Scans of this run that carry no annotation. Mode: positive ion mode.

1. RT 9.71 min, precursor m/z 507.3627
133.0825, 151
144.0772, 171
166.0919, 129
177.1099, 147
191.1799, 140
313.2760, 129
351.1729, 142
429.3059, 217
463.3472, 175
507.3630, 999

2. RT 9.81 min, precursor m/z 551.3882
89.0571, 102
237.1127, 130
252.2643, 180
264.2657, 999
265.2672, 358
278.2845, 197
282.2786, 217
363.2490, 176
381.2606, 291
551.3867, 293

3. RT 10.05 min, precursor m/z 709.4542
164.0071, 268
184.0702, 999
185.0726, 311
186.0746, 218
401.2075, 320
402.2025, 242
466.2273, 225
523.4689, 311
549.4791, 266
709.4581, 318

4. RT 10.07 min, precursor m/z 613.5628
126.0461, 97
177.1093, 99
216.9213, 97
227.1882, 109
285.2369, 107
327.3300, 124
381.3801, 97
411.3147, 97
426.3920, 107
613.5619, 999

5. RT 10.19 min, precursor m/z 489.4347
170.0222, 96
220.1535, 84
242.2017, 155
270.2410, 554
284.1394, 89
298.2747, 88
382.8053, 81
474.4497, 87
478.1896, 85
489.4350, 999

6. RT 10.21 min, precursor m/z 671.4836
99.0783, 215
123.0775, 209
133.0784, 203
177.1067, 188
265.2504, 203
265.9016, 206
299.2648, 206
337.2444, 203
669.4637, 200
671.4847, 999

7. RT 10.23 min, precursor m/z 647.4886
98.9755, 109
141.1009, 124
179.1870, 139
239.2328, 107
335.2166, 175
336.2596, 107
509.4619, 105
645.4732, 257
645.5361, 147
647.4864, 999

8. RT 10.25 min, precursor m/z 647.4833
95.0808, 60
155.0995, 65
187.1444, 58
227.1262, 101
264.2653, 103
296.2213, 65
335.2173, 114
644.4623, 82
645.4646, 92
647.4826, 999

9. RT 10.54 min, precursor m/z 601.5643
87.0409, 109
117.0485, 109
258.0095, 116
269.0979, 101
322.3145, 110
457.4164, 121
503.3758, 101
599.3647, 109
599.6032, 112
601.5615, 999

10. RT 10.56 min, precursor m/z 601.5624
118.0919, 180
166.0544, 101
269.2424, 127
293.1684, 108
324.3318, 108
341.3440, 215
367.3685, 182
415.3098, 115
451.1881, 103
601.5624, 999

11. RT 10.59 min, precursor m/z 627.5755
87.9798, 118
103.0328, 135
153.1227, 170
181.0273, 107
302.1320, 111
302.2460, 104
341.3488, 311
579.5746, 102
625.4103, 111
627.5732, 999

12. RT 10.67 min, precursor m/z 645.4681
132.0685, 162
133.0828, 149
176.0601, 144
314.2763, 166
333.2057, 283
334.2056, 152
369.2593, 152
462.3983, 162
643.5665, 261
645.4652, 999

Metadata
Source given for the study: Homo sapiens
Instrument: maXis
Preparation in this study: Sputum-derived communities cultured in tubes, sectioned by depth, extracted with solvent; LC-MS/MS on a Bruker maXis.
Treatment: untreated
Material: sputum culture section
Title: 3D WinCF Tubes
